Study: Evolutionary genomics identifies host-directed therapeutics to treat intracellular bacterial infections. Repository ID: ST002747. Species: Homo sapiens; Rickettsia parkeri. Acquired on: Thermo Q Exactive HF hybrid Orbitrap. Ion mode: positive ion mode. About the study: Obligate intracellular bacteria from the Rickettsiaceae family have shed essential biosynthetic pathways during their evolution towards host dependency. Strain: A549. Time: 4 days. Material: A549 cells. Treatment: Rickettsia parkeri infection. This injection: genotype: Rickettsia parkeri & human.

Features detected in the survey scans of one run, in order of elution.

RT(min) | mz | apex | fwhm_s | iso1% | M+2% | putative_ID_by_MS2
1.01 | 98.5120 | 1.7e8 | 1 | - | - |
1.01 | 99.5122 | 3.7e7 | 1 | - | - |
1.01 | 100.5099 | 1.4e7 | 1 | - | - |
1.01 | 87.0041 | 1.1e7 | 1 | - | - |
1.01 | 97.5144 | 1.0e7 | 1 | 9 | - |
1.01 | 98.0136 | 1.0e7 | 1 | - | - |
1.01 | 77.9988 | 6.0e6 | 1 | - | - |
1.01 | 112.9668 | 4.7e6 | 1 | - | - |
1.01 | 236.0715 | 3.8e6 | 1 | - | - |
1.02 | 214.0894 | 4.2e8 | 2 | 10 | 4 |
1.02 | 141.9586 | 1.4e8 | 3 | 3 | 8 |
1.02 | 113.9637 | 9.3e7 | 1 | 2 | - |
1.02 | 159.9691 | 2.5e7 | 4 | 2 | 10 |
1.02 | 140.9617 | 1.0e7 | 1 | 3 | 43 |
1.02 | 139.9632 | 9.0e6 | 5 | - | - |
1.02 | 259.1474 | 8.1e6 | 1 | - | - |
1.02 | 289.8887 | 7.0e6 | 8 | - | - |
1.02 | 223.9882 | 7.0e6 | 3 | - | - |
1.02 | 111.9683 | 5.7e6 | 2 | - | - |
1.02 | 116.9719 | 4.9e6 | 1 | - | - |
1.02 | 286.8915 | 4.8e6 | 3 | - | - |
1.02 | 145.9543 | 4.7e6 | 1 | - | - |
1.02 | 336.8024 | 4.5e6 | 4 | 10 | 47 |
1.02 | 117.9595 | 4.5e6 | 1 | - | - |
1.02 | 264.8727 | 4.3e6 | 2 | - | - |
1.02 | 366.7979 | 3.2e6 | 5 | - | - |
1.02 | 72.9371 | 3.0e6 | 3 | - | - |
1.02 | 74.0964 | 1.4e8 | 1 | - | - |
1.02 | 102.1277 | 8.0e6 | 1 | - | - |
1.04 | 110.0200 | 6.1e7 | 2 | - | - |
1.04 | 97.9688 | 1.9e7 | 6 | - | - |
1.04 | 154.9902 | 1.8e7 | 10 | 5 | - |
1.04 | 121.9661 | 1.4e7 | 3 | - | - |
1.04 | 123.9643 | 6.5e6 | 3 | - | - |
1.04 | 123.0552 | 3.5e6 | 4 | - | - |
1.04 | 144.9821 | 3.2e8 | 3 | 4 | 45 |
1.04 | 287.8886 | 4.9e7 | 6 | 7 | - |
1.04 | 103.9556 | 1.9e7 | 3 | - | - |
1.04 | 97.9687 | 1.6e7 | 2 | - | - |
1.04 | 305.8991 | 1.5e7 | 6 | 8 | 17 |
1.04 | 105.9538 | 8.5e6 | 3 | - | - |
1.04 | 285.8933 | 6.1e6 | 6 | - | - |
1.04 | 118.0651 | 6.0e6 | 35 | - | - |
1.05 | 172.9563 | 9.4e6 | 20 | 5 | 32 |
1.05 | 207.1590 | 8.0e6 | 2 | 11 | - |
1.05 | 318.8864 | 5.8e6 | 9 | - | - |
1.05 | 464.7223 | 3.9e6 | 3 | 15 | - |
1.05 | 364.7972 | 3.0e6 | 5 | - | - |
1.05 | 327.9179 | 2.8e6 | 8 | - | - |
1.06 | 182.9850 | 2.4e8 | 18 | 4 | 19 |
1.06 | 328.9152 | 5.6e7 | 9 | 10 | 14 |
1.06 | 359.8184 | 9.9e6 | 6 | 13 | 7 |
1.06 | 113.0596 | 7.7e6 | 1 | - | - |
1.06 | 163.1328 | 7.7e6 | 2 | 10 | - |
1.06 | 326.9199 | 7.5e6 | 9 | - | - |
1.06 | 249.1695 | 5.9e6 | 2 | 12 | - |
1.06 | 505.7489 | 5.3e6 | 5 | 16 | 30 |
1.06 | 405.8239 | 5.2e6 | 6 | 13 | 82 |
1.06 | 266.1960 | 3.6e6 | 2 | - | - |
1.06 | 332.9106 | 2.9e6 | 11 | - | - |
1.06 | 190.1259 | 5.1e7 | 2 | 10 | 4 | C9H20NOS+
1.06 | 186.9809 | 1.9e7 | 10 | 5 | 14 |
1.06 | 180.9897 | 1.4e7 | 18 | 6 | 12 |
1.06 | 111.0202 | 8.9e6 | 5 | - | - |
1.06 | 110.5218 | 4.6e6 | 3 | - | - |
1.06 | 100.0757 | 2.9e6 | 10 | - | - |
1.07 | 113.0597 | 2.1e7 | 2 | 7 | - |
1.07 | 236.1491 | 1.9e7 | 2 | 11 | - | C10H22NO5+
1.07 | 139.9878 | 1.7e7 | 12 | - | - |
1.07 | 219.1225 | 1.4e7 | 2 | 10 | - | C10H19O5+
1.07 | 140.9957 | 6.3e6 | 12 | - | - |
1.07 | 142.9911 | 2.9e6 | 9 | - | - |
1.08 | 102.0913 | 4.9e6 | 1 | - | - | C5H12NO+
1.08 | 280.1753 | 1.2e7 | 2 | 12 | - | C12H26NO6+
1.08 | 263.1487 | 5.1e6 | 2 | 16 | - | C12H23O6+
1.08 | 149.1172 | 3.8e6 | 2 | 8 | - |
1.09 | 110.0200 | 6.1e7 | 3 | 0 | 6 |
1.09 | 138.9953 | 2.2e7 | 18 | 4 | 3 |
1.09 | 226.0119 | 4.3e6 | 10 | 7 | - |
1.09 | 169.9772 | 3.1e6 | 12 | - | - |
1.10 | 141.9586 | 6.3e7 | 3 | - | - |
1.11 | 111.0202 | 9.7e6 | 12 | - | - |
1.11 | 110.0200 | 5.8e7 | 9 | - | - |
1.11 | 309.2269 | 6.6e6 | 2 | 17 | - |
1.11 | 326.2536 | 5.8e6 | 2 | 13 | - |
1.11 | 224.0116 | 5.5e6 | 12 | - | - |
1.11 | 110.5219 | 4.8e6 | 11 | - | - |
1.12 | 251.1852 | 9.0e7 | 3 | 13 | 1 |
1.12 | 174.1488 | 2.9e6 | 3 | 13 | - |
1.13 | 97.9689 | 8.8e6 | 3 | - | - |
1.13 | 268.2117 | 5.5e6 | 2 | 13 | - |
1.13 | 341.2798 | 2.3e7 | 2 | 19 | 2 | CUDA (internal standard), C19H36N2O3 [M+H]+
1.14 | 98.5120 | 2.9e7 | 4 | - | - |
1.14 | 135.1016 | 2.4e7 | 2 | 6 | - |
1.14 | 152.1281 | 3.3e6 | 3 | - | - |
1.16 | 179.1278 | 1.3e7 | 2 | 10 | - | C8H19O4+
1.16 | 196.1545 | 4.8e6 | 2 | 7 | - | C8H22NO4+
1.16 | 240.1441 | 3.4e6 | 2 | - | - |
1.16 | 172.1332 | 2.8e6 | 2 | - | - |
1.18 | 141.9586 | 4.5e7 | 4 | - | - |
1.18 | 98.5120 | 2.3e7 | 2 | - | - |
1.20 | 237.1695 | 4.4e6 | 3 | 12 | - | C11H25O5+
1.21 | 193.1434 | 1.6e7 | 2 | 8 | - | C9H21O4+
1.21 | 210.1699 | 4.5e6 | 2 | 9 | - | C9H24NO4+
1.21 | 259.0163 | 3.2e6 | 2 | - | - |
1.23 | 181.0259 | 4.8e6 | 2 | - | - |
1.23 | 198.0525 | 3.7e6 | 2 | - | - | C5H13NO5P+
1.24 | 209.1382 | 7.4e6 | 2 | 9 | - | C9H21O5+
1.24 | 226.1647 | 5.1e6 | 2 | 11 | - |
1.25 | 141.9585 | 4.6e7 | 3 | - | - |
1.25 | 113.9637 | 1.1e7 | 9 | - | - |
1.25 | 98.5120 | 2.5e7 | 4 | - | - |
1.27 | 97.9687 | 7.1e6 | 2 | - | - |
1.27 | 217.1182 | 3.9e6 | 3 | 9 | - | C9H17N2O4+
1.27 | 110.5218 | 3.0e6 | 6 | - | - |
1.28 | 110.0200 | 4.3e7 | 4 | 0 | - |
1.28 | 100.0757 | 2.2e7 | 3 | 5 | - |
1.29 | 97.9688 | 6.4e6 | 2 | - | - |
1.30 | 223.1539 | 6.1e6 | 3 | 12 | - |
1.30 | 291.1986 | 4.8e6 | 2 | 18 | - |
1.30 | 396.9026 | 6.4e6 | 3 | 13 | 18 |
1.30 | 198.1852 | 5.9e6 | 339 | - | - | C12H24NO+
1.31 | 244.1907 | 4.8e7 | 2 | 13 | 1 | C13H26NO3+
1.31 | 226.1801 | 2.5e7 | 2 | 15 | - |
1.31 | 97.9688 | 5.2e6 | 2 | - | - |
1.31 | 464.8901 | 4.9e6 | 2 | 17 | 14 |
1.31 | 291.9989 | 4.0e6 | 2 | 10 | 63 |
1.32 | 134.0634 | 1.3e7 | 3 | 4 | 4 | C5H12NOS+
1.32 | 250.9724 | 1.1e7 | 2 | 6 | 16 |
1.32 | 532.8775 | 4.4e6 | 2 | 19 | 18 |
1.33 | 74.0964 | 5.6e6 | 11 | - | - |
1.35 | 114.0913 | 1.0e8 | 2 | 7 | - |
1.35 | 323.1421 | 4.1e6 | 2 | - | - |
1.36 | 230.1749 | 8.6e6 | 2 | 13 | - | C12H24NO3+
1.36 | 203.1025 | 4.6e6 | 2 | - | - |
1.36 | 100.0757 | 1.7e7 | 2 | 6 | - |
1.36 | 189.1484 | 8.9e6 | 2 | 11 | - | C10H21O3+
1.36 | 209.1382 | 7.7e6 | 2 | 8 | - |
1.36 | 171.1379 | 6.9e6 | 2 | 12 | - | C10H19O2+
1.36 | 216.1593 | 5.5e6 | 2 | - | - |
1.36 | 198.1488 | 5.0e6 | 2 | - | - |
1.37 | 170.1175 | 9.5e6 | 2 | - | - |
1.37 | 188.1280 | 7.0e6 | 2 | - | - |
1.38 | 212.1491 | 5.0e7 | 2 | 9 | - |
1.38 | 239.1487 | 3.4e7 | 2 | 11 | - | C10H23O6+
1.38 | 256.1753 | 2.8e7 | 2 | 11 | 9 | C10H22O6 [M+NH4]+
1.38 | 300.2014 | 2.8e7 | 2 | 13 | - |
1.38 | 344.2277 | 1.9e7 | 2 | 17 | - |
1.38 | 133.0760 | 1.7e7 | 2 | 8 | - |
1.38 | 388.2539 | 1.3e7 | 2 | 20 | - |
1.38 | 113.9636 | 1.2e7 | 6 | 3 | - |
1.38 | 283.1748 | 5.9e6 | 2 | 14 | - |
1.38 | 200.9955 | 3.7e6 | 2 | - | - |
1.38 | 195.1226 | 3.4e8 | 2 | 8 | 1 |
1.38 | 110.0200 | 7.7e7 | 3 | - | - |
1.38 | 328.9151 | 2.9e7 | 5 | - | - |
1.38 | 732.5533 | 1.5e7 | 2 | 46 | 28 |
1.38 | 760.5844 | 1.1e7 | 2 | 51 | 17 |
1.38 | 89.5067 | 9.9e6 | 3 | - | - |
1.38 | 432.2801 | 9.5e6 | 2 | 20 | - |
1.38 | 97.9687 | 7.2e6 | 4 | - | - |
1.38 | 476.3064 | 6.2e6 | 2 | 25 | - |
1.38 | 110.5218 | 6.1e6 | 3 | - | - |
1.38 | 181.9881 | 5.5e6 | 5 | - | - |
1.38 | 758.5688 | 5.2e6 | 2 | 48 | - |
1.38 | 109.0224 | 4.9e6 | 3 | 9 | - |
1.38 | 240.1803 | 4.7e6 | 1 | - | - |
1.38 | 133.0858 | 4.4e6 | 3 | - | - |
1.38 | 706.5378 | 4.2e6 | 2 | 43 | 11 |
1.38 | 326.9198 | 4.2e6 | 5 | - | - |
1.38 | 520.3326 | 3.8e6 | 2 | 26 | - |
1.38 | 177.1120 | 3.3e6 | 2 | - | - | C8H17O4+
1.38 | 718.5736 | 3.3e6 | 2 | 44 | - |
1.38 | 60.0445 | 2.9e6 | 3 | - | - |
1.39 | 98.5120 | 3.9e7 | 3 | - | - |
1.39 | 287.8885 | 1.8e7 | 5 | 8 | 13 |
1.39 | 150.0851 | 1.1e7 | 2 | 10 | - |
1.39 | 305.8990 | 5.6e6 | 5 | 8 | 15 |
1.39 | 359.8183 | 4.1e6 | 4 | 10 | - |
1.39 | 97.5143 | 3.0e6 | 3 | - | - |
1.40 | 151.0963 | 4.7e7 | 1 | 10 | 1 |
1.40 | 141.9585 | 4.5e7 | 3 | - | - |
1.40 | 168.1229 | 3.2e7 | 2 | 7 | - |
1.40 | 89.0597 | 5.2e6 | 3 | - | - |
1.40 | 330.9153 | 4.8e6 | 5 | 9 | 35 |
1.40 | 329.9179 | 3.2e6 | 4 | - | - |
1.41 | 102.0913 | 4.1e6 | 2 | 6 | - |
1.42 | 123.0551 | 1.3e9 | 2 | 0 | - | Nicotinamide, C6H6N2O [M+H]+
1.42 | 124.0586 | 8.5e7 | 2 | 2 | - |
1.42 | 102.1277 | 4.8e6 | 30 | 7 | - | C6H16N+
1.43 | 79.0212 | 3.9e7 | 2 | 3 | 6 |
1.44 | 84.0808 | 3.4e6 | 6 | - | - | C5H10N+
1.44 | 98.5120 | 1.0e7 | 13 | - | - |
1.44 | 130.1588 | 7.7e6 | 2 | - | - |
1.44 | 113.9638 | 6.4e6 | 3 | - | - |
1.48 | 112.1120 | 6.1e6 | 35 | 10 | - | C7H14N+
1.48 | 130.1589 | 8.5e8 | 2 | - | - |
1.49 | 74.0964 | 5.4e6 | 6 | 6 | - |
1.52 | 130.1589 | 1.1e9 | 7 | - | - |
1.52 | 113.9637 | 4.3e6 | 21 | - | - |
1.54 | 172.9563 | 6.7e6 | 30 | - | - |
1.60 | 74.0964 | 4.5e6 | 2 | - | - |
1.63 | 118.0651 | 4.6e6 | 17 | - | - |
1.65 | 130.1589 | 1.0e9 | 4 | - | - |
1.65 | 121.0397 | 3.5e6 | 13 | 9 | - | C6H5N2O+
1.69 | 139.0502 | 6.6e6 | 19 | - | - |
1.69 | 130.1589 | 1.3e9 | 3 | - | - |
1.69 | 195.1226 | 1.1e7 | 8 | 9 | - |
1.71 | 130.1589 | 1.4e9 | 2 | - | - |
1.71 | 123.0553 | 1.5e7 | 3 | - | - | Nicotinamide, C6H6N2O [M+H]+
1.71 | 110.0200 | 1.0e7 | 23 | - | - |
1.73 | 98.5120 | 4.9e6 | 5 | - | - |
1.74 | 131.1623 | 1.3e8 | 11 | 0 | - |
1.74 | 130.1534 | 1.2e7 | 6 | - | - |
1.74 | 130.1646 | 9.9e6 | 12 | - | - |
1.74 | 130.1538 | 8.7e6 | 8 | - | - |
1.74 | 132.1657 | 5.2e6 | 11 | - | - |
1.74 | 322.3063 | 3.0e6 | 7 | 17 | - |
1.75 | 130.1663 | 4.5e6 | 10 | - | - |
1.75 | 130.1305 | 3.6e6 | 4 | 13 | - |
1.76 | 130.1635 | 8.6e6 | 12 | - | - |
1.79 | 130.1589 | 1.1e9 | 2 | - | - |
1.79 | 201.9756 | 3.4e6 | 34 | - | - |
1.89 | 298.0967 | 1.3e7 | 8 | 11 | 5 | 5'-methylthioadenosine, C11H15N5O3S [M+H]+
1.92 | 168.0655 | 5.0e6 | 28 | - | - | C8H10NO3+
1.92 | 199.9752 | 2.2e7 | 35 | - | - |
1.92 | 141.9586 | 1.1e7 | 4 | - | - |
1.92 | 112.1121 | 4.7e6 | 6 | - | - | C7H14N+
1.92 | 241.0017 | 3.3e6 | 35 | - | - |
1.98 | 118.0651 | 4.1e6 | 7 | - | - |
2.00 | 112.1120 | 4.3e6 | 2 | - | - | C7H14N+
2.01 | 141.9585 | 9.5e6 | 4 | - | - |
2.04 | 74.0964 | 5.3e6 | 9 | - | - |
2.04 | 118.0651 | 4.4e6 | 3 | - | - |
2.08 | 118.0651 | 4.5e6 | 5 | - | - |
2.10 | 110.0200 | 5.8e6 | 10 | - | - |
2.10 | 112.1120 | 4.7e6 | 6 | - | - | C7H14N+
2.12 | 141.9586 | 7.3e6 | 2 | - | - |
2.20 | 112.1121 | 5.4e6 | 5 | - | - | C7H14N+
2.23 | 74.0964 | 4.8e6 | 5 | - | - |
2.25 | 141.9586 | 6.9e6 | 2 | - | - |
2.26 | 74.0965 | 4.0e6 | 3 | - | - |
2.27 | 112.1121 | 4.7e6 | 2 | - | - | C7H14N+
2.28 | 233.0953 | 1.8e7 | 69 | 11 | 5 | C9H17N2O3S+
2.28 | 110.0201 | 4.4e6 | 6 | - | - |
2.29 | 141.9586 | 7.3e6 | 3 | - | - |
2.29 | 118.0651 | 4.3e6 | 14 | - | - |
2.34 | 141.9586 | 8.2e6 | 3 | - | - |
2.34 | 112.1121 | 4.7e6 | 3 | - | - | C7H14N+
2.35 | 102.0550 | 8.8e6 | 4 | 4 | - |
2.37 | 141.9586 | 8.6e6 | 6 | - | - |
2.38 | 110.0200 | 4.1e6 | 34 | - | - |
2.41 | 74.0965 | 3.4e6 | 2 | - | - |
2.46 | 112.1121 | 7.4e6 | 7 | - | - | C7H14N+
2.46 | 118.0651 | 4.1e6 | 7 | - | - |
2.48 | 112.1121 | 7.3e6 | 4 | - | - | C7H14N+
2.57 | 164.0739 | 5.4e6 | 6 | - | - | Methionine methyl ester, C6H13NO2S [M+H]+
2.58 | 102.0550 | 3.3e6 | 9 | - | - |
2.61 | 61.0398 | 1.2e7 | 5 | - | - |
2.62 | 61.0398 | 1.2e7 | 2 | - | - |
2.65 | 141.9586 | 6.6e6 | 14 | - | - |
2.69 | 146.1175 | 1.0e7 | 8 | - | - | C7H16NO2+
2.69 | 201.9909 | 3.2e6 | 15 | 5 | - |
2.69 | 102.1279 | 3.2e6 | 2 | - | - |
2.71 | 74.0965 | 2.9e6 | 2 | - | - |
2.73 | 61.0398 | 1.3e7 | 7 | 1 | - |
2.77 | 176.0739 | 5.3e7 | 22 | 8 | 4 | C7H14NO2S+
2.77 | 61.0398 | 1.4e7 | 4 | - | - |
2.79 | 74.0965 | 3.4e6 | 3 | - | - |
2.80 | 118.0651 | 4.1e6 | 2 | - | - |
2.82 | 102.1277 | 6.4e6 | 3 | - | - | C6H16N+
2.88 | 118.0651 | 4.4e6 | 9 | - | - |
2.89 | 61.0398 | 4.5e6 | 3 | - | - |
2.90 | 185.0968 | 4.1e6 | 12 | 9 | - |
2.91 | 102.1277 | 2.6e7 | 5 | 8 | - |
2.92 | 132.1019 | 3.0e6 | 5 | 8 | - | C6H14NO2+
2.94 | 102.1277 | 3.2e7 | 7 | 6 | - |
2.94 | 141.9586 | 5.1e6 | 2 | - | - |
2.98 | 141.9585 | 4.9e6 | 2 | - | - |
3.01 | 118.0651 | 4.0e6 | 2 | - | - |
3.07 | 118.0651 | 3.9e6 | 2 | - | - |
3.08 | 112.1120 | 3.6e6 | 6 | - | - | C7H14N+
3.10 | 118.0651 | 4.4e6 | 4 | - | - |
3.12 | 112.1121 | 4.0e6 | 3 | - | - | C7H14N+
3.13 | 176.0375 | 5.3e6 | 21 | - | - | C6H10NO3S+
3.13 | 74.0964 | 4.3e6 | 12 | - | - |
3.18 | 141.9586 | 4.9e6 | 4 | 4 | - |
3.22 | 112.1121 | 3.8e6 | 5 | - | - | C7H14N+
3.26 | 102.1277 | 6.9e6 | 3 | - | - |
3.26 | 112.1121 | 3.7e6 | 3 | - | - | C7H14N+
3.27 | 141.9586 | 4.4e6 | 3 | - | - |
3.32 | 141.9586 | 4.3e6 | 2 | - | - |
3.34 | 112.1121 | 3.7e6 | 5 | - | - | C7H14N+
3.36 | 141.9586 | 4.1e6 | 2 | - | - |
3.39 | 102.1278 | 7.6e6 | 6 | - | - |
3.39 | 74.0965 | 4.0e6 | 4 | - | - |
3.39 | 221.1212 | 3.1e6 | 14 | 11 | - |
3.41 | 141.9586 | 4.3e6 | 5 | - | - |
3.41 | 112.1121 | 3.7e6 | 5 | - | - | C7H14N+
3.41 | 220.1179 | 3.2e7 | 14 | - | - | pantothenic acid, C9H17NO5 [M+H]+
3.44 | 102.1278 | 1.0e7 | 3 | 7 | - |
3.45 | 74.0964 | 4.3e6 | 13 | - | - |
3.50 | 139.0502 | 6.6e6 | 14 | 7 | - | Urocanic acid, C6H6N2O2 [M+H]+
3.50 | 237.1233 | 3.3e6 | 7 | 14 | - | C12H17N2O3+
3.52 | 112.1121 | 3.8e6 | 3 | - | - | C7H14N+
3.57 | 118.0651 | 4.2e6 | 6 | - | - |
3.57 | 141.9586 | 3.9e6 | 3 | - | - |
3.59 | 102.1277 | 4.2e6 | 14 | - | - | C6H16N+
3.61 | 112.1121 | 3.9e6 | 4 | - | - | C7H14N+
3.63 | 141.9586 | 3.5e6 | 5 | - | - |
3.64 | 118.0651 | 3.9e6 | 5 | - | - |
3.67 | 118.1226 | 1.2e7 | 3 | - | - | C6H16NO+
3.68 | 74.0964 | 4.0e6 | 7 | - | - |
3.70 | 112.1121 | 4.0e6 | 2 | - | - |
3.74 | 118.1226 | 2.2e7 | 5 | 6 | - | C6H16NO+
3.74 | 233.0590 | 7.1e6 | 16 | - | - | C8H13N2O4S+
3.74 | 112.1121 | 3.9e6 | 5 | - | - |
3.77 | 118.1226 | 2.1e7 | 2 | - | - | C6H16NO+
3.79 | 74.0964 | 4.2e6 | 4 | - | - |
3.88 | 196.1695 | 3.5e7 | 341 | 13 | - | C12H22NO+
3.88 | 112.1121 | 4.3e6 | 4 | - | - | C7H14N+
3.90 | 141.9586 | 2.9e6 | 3 | - | - |
3.91 | 118.0651 | 4.4e6 | 5 | - | - |
3.97 | 112.1121 | 4.2e6 | 3 | - | - | C7H14N+
3.99 | 112.1121 | 4.0e6 | 4 | - | - | C7H14N+
4.05 | 118.0651 | 4.3e6 | 2 | - | - |
4.10 | 118.0651 | 4.2e6 | 3 | - | - |
4.10 | 141.9586 | 2.9e6 | 6 | - | - |
4.13 | 112.1121 | 4.0e6 | 5 | - | - | C7H14N+
4.14 | 217.1546 | 4.1e6 | 17 | 9 | 1 | C10H21N2O3+
4.15 | 74.0964 | 5.1e6 | 20 | - | - |
4.15 | 112.1121 | 4.2e6 | 2 | - | - | C7H14N+
4.16 | 118.0651 | 4.2e6 | 3 | - | - |
4.16 | 141.9586 | 3.0e6 | 3 | - | - |
4.17 | 102.1277 | 3.2e6 | 3 | - | - | C6H16N+
4.19 | 118.0651 | 4.1e6 | 2 | - | - |
4.22 | 141.9586 | 3.4e6 | 3 | - | - |
4.23 | 102.1277 | 3.1e6 | 5 | - | - | C6H16N+
4.24 | 118.0651 | 4.3e6 | 2 | - | - |
4.24 | 74.0964 | 7.2e6 | 6 | - | - |
4.26 | 141.9586 | 3.5e6 | 2 | - | - |
4.26 | 74.0964 | 1.5e7 | 2 | - | - |
4.30 | 112.1121 | 4.6e6 | 4 | - | - | C7H14N+
4.30 | 102.1277 | 3.6e6 | 5 | - | - | C6H16N+
4.31 | 74.0964 | 3.5e7 | 3 | 0 | - |
4.32 | 141.9586 | 3.9e6 | 3 | - | - |
4.33 | 112.1121 | 4.6e6 | 2 | - | - | C7H14N+
4.33 | 74.0964 | 4.6e7 | 2 | 0 | - |
4.35 | 74.0964 | 4.5e7 | 1 | - | - |
4.36 | 118.0651 | 4.4e6 | 9 | - | - |
4.37 | 102.1277 | 3.7e6 | 2 | - | - | C6H16N+
4.38 | 74.0964 | 7.1e7 | 8 | 4 | - |
4.38 | 130.0863 | 1.2e7 | 29 | 7 | - | C6H12NO2+
4.39 | 141.9586 | 4.6e6 | 4 | - | - |
4.43 | 136.0618 | 3.4e6 | 9 | - | - | C5H6N5+
4.44 | 74.0965 | 7.3e7 | 2 | - | - |
4.45 | 118.0651 | 4.7e6 | 5 | - | - |
4.46 | 112.1121 | 5.0e6 | 7 | - | - | C7H14N+
4.49 | 203.1390 | 1.5e7 | 6 | 10 | - | C9H19N2O3+
4.49 | 112.1121 | 4.9e6 | 3 | - | - | C7H14N+
4.50 | 118.0651 | 4.4e6 | 3 | - | - |
4.51 | 141.9586 | 5.6e6 | 8 | - | - |
4.55 | 300.1916 | 5.0e6 | 8 | 15 | - | C14H26N3O4+
4.56 | 118.0651 | 4.5e6 | 2 | - | - |
4.56 | 102.1277 | 3.9e6 | 10 | - | - | C6H16N+
4.56 | 112.1120 | 5.3e6 | 3 | - | - | C7H14N+
4.57 | 74.0964 | 8.3e7 | 6 | 5 | - |
4.60 | 118.0651 | 4.7e6 | 3 | - | - |
4.63 | 74.0964 | 6.2e7 | 2 | - | - |
4.64 | 141.9586 | 6.2e6 | 3 | - | - |
4.64 | 112.1121 | 5.5e6 | 2 | - | - | C7H14N+
4.64 | 102.1277 | 4.7e6 | 12 | - | - | C6H16N+
4.65 | 136.0617 | 4.1e6 | 12 | - | - | C5H6N5+
4.65 | 74.0964 | 6.0e7 | 4 | - | - |
4.67 | 137.0457 | 1.7e7 | 2 | - | - |
4.67 | 141.9586 | 5.4e6 | 2 | - | - |
4.70 | 141.9585 | 5.5e6 | 5 | - | - |
4.70 | 118.0651 | 5.2e6 | 4 | - | - |
4.72 | 137.0456 | 8.4e7 | 2 | - | - |
4.72 | 74.0964 | 8.0e6 | 7 | - | - |
4.72 | 100.1120 | 8.0e6 | 4 | - | - | C6H14N+
4.72 | 112.1120 | 5.8e6 | 5 | - | - | C7H14N+
4.75 | 100.1120 | 8.4e6 | 4 | 7 | - | C6H14N+
4.77 | 118.0651 | 5.9e6 | 7 | - | - |
4.77 | 158.0270 | 3.6e6 | 47 | - | - |
4.77 | 136.0617 | 4.2e6 | 4 | - | - | C5H6N5+
4.78 | 102.1277 | 5.0e6 | 3 | - | - |
4.79 | 84.0808 | 2.9e6 | 7 | - | - |
4.79 | 112.1121 | 5.7e6 | 4 | - | - | C7H14N+
4.80 | 118.1226 | 1.3e7 | 8 | 6 | - | C6H15NO [M+H]+
4.82 | 74.0965 | 4.8e6 | 2 | - | - |
4.84 | 100.1121 | 3.5e6 | 4 | - | - | C6H14N+
4.85 | 118.0651 | 5.2e6 | 4 | - | - |
4.87 | 112.1121 | 5.8e6 | 3 | - | - | C7H14N+
4.89 | 114.0662 | 4.3e7 | 10 | 4 | 4 |
4.89 | 703.5746 | 6.2e6 | 12 | 44 | 10 |
4.89 | 102.1277 | 5.1e6 | 8 | - | - | C6H16N+
4.89 | 136.0618 | 4.6e6 | 9 | - | - |
4.89 | 159.0276 | 3.8e6 | 14 | - | - |
4.90 | 137.0457 | 1.1e8 | 11 | - | - |
